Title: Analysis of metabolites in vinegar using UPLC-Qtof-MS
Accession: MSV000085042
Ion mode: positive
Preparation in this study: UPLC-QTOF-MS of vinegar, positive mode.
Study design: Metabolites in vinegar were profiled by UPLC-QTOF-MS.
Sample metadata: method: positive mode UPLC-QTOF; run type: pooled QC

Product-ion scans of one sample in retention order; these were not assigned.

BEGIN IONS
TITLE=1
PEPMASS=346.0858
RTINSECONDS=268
98.983 100
174.989 27
156.958 11
191.039 4
END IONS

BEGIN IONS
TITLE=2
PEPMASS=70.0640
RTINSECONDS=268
70.065 100
68.052 11
END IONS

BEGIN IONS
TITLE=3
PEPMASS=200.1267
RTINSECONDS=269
98.975 100
154.042 35
119.074 24
118.064 22
136.111 5
91.054 5
141.011 4
END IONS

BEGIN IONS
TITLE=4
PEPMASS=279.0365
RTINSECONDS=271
149.023 100
201.045 13
98.975 12
158.998 4
END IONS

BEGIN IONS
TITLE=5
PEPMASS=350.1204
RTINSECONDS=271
174.090 100
230.071 32
332.179 22
216.123 7
END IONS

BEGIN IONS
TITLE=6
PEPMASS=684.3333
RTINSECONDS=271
429.090 100
355.065 26
221.086 26
295.097 15
455.306 14
341.010 11
522.288 10
341.028 9
417.254 9
355.083 7
207.027 6
END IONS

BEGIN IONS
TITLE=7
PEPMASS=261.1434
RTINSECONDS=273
98.974 100
118.084 73
144.101 40
99.980 33
199.120 24
116.084 14
45.042 10
101.002 8
84.076 8
142.084 5
END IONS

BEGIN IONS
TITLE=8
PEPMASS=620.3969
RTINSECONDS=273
620.403 100
444.377 46
430.154 6
444.352 4
430.185 4
85.031 4
END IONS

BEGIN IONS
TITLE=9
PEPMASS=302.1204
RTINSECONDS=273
182.080 100
302.121 51
70.064 36
240.102 21
158.115 14
232.116 14
114.052 10
109.037 9
85.027 4
END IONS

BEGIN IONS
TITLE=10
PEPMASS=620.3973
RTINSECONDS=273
620.403 100
444.368 22
457.173 4
437.997 4
367.286 2
END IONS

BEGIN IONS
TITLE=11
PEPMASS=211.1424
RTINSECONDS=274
211.143 100
84.046 17
70.063 5
END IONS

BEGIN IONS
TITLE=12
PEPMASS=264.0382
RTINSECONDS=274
138.054 100
144.016 29
98.971 18
102.009 17
228.130 14
86.092 8
102.968 7
98.977 7
143.014 5
102.015 5
END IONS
